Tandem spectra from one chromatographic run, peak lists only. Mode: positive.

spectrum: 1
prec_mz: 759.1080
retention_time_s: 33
m_z: [121.0648,138.0906,269.9377,291.9439,331.9277,486.0756,492.9377,530.1367,539.9949,541.0131,558.0231,589.1088,622.0262,623.0242]
rel: [33,28,8,5,5,4,4,5,6,4,10,3,100,12]

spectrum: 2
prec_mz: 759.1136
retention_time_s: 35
m_z: [121.0644,138.0905,139.0964,245.9418,465.0761,477.0781,540.0006,576.1537,619.1323,621.9491,622.0293,623.0326,624.0521,695.9802]
rel: [21,22,9,8,4,4,10,4,6,4,100,12,7,5]

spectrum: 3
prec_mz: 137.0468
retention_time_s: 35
m_z: [93.0674,97.9933,109.1042,110.0386,116.0712,119.0380,121.0660,122.0415,131.9801,134.0331,137.0459]
rel: [5,5,7,11,4,7,91,8,6,8,100]

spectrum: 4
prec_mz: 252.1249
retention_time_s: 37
m_z: [119.0490,121.0640,123.0467,135.0675,136.0780,137.0466,165.0582,166.0525,173.0826,205.0157,206.1167,207.1209,208.1264,252.1227]
rel: [13,9,9,28,23,23,13,8,8,8,100,15,10,89]

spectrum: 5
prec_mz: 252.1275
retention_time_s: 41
m_z: [85.0331,107.0500,119.0516,123.0453,135.0671,136.0736,137.0454,147.0405,148.0467,165.0548,182.0819,206.0307,206.1152,207.1174]
rel: [5,8,14,27,44,12,11,6,6,17,6,5,100,12]

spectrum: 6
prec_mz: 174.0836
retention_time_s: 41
m_z: [83.9326,84.0800,90.9020,100.9894,125.1111,127.0949,130.0833,131.9525,149.9610,157.0159,162.0515,167.9738,170.9578]
rel: [97,78,49,86,76,65,89,49,49,89,100,49,51]

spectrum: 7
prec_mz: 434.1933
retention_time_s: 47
m_z: [130.1256,201.0775,225.1650,255.1746,314.9804,321.1010,323.1435,327.0553,353.2592,357.2310,374.1668,393.1803,402.4588,434.1898]
rel: [7,8,5,5,6,7,6,9,7,7,7,6,8,100]

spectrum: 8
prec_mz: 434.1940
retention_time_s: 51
m_z: [112.0342,131.9913,169.0964,201.0760,210.0698,244.1135,252.0790,295.9379,301.8845,344.0811,359.2464,365.1698,368.2381,392.1790]
rel: [52,66,100,60,54,52,86,62,64,54,52,84,84,96]

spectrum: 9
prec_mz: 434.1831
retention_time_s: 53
m_z: [127.0805,152.0923,159.0586,201.0065,201.0907,203.0872,240.0558,274.1630,321.0397,323.1507,364.1135,412.3680,417.2309,434.1851]
rel: [8,6,9,6,10,6,7,6,8,8,7,8,8,100]

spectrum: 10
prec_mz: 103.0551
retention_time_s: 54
m_z: [77.0249,77.0415,79.0186,84.9642,103.0549]
rel: [4,6,5,5,100]

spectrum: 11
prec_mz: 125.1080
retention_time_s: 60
m_z: [84.9059,84.9605,96.9963,102.9701,120.9846,125.1062]
rel: [6,13,7,7,7,100]

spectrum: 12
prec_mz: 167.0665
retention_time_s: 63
m_z: [83.9333,84.0796,84.9593,103.0561,104.0593,105.0492,107.0482,120.0808,121.0820,131.0556,143.9941,149.0582,162.0084,167.0645]
rel: [2,2,3,3,3,3,2,100,13,2,2,3,4,7]

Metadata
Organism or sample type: Homo sapiens
MS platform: maXis impact HD
Study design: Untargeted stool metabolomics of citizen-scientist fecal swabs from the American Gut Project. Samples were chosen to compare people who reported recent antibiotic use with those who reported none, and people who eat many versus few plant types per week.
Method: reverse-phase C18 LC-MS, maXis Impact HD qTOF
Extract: 90% ethanol-water
Material: stool (fecal swab)
Dataset: American Gut Phase 1 - Metabolomics
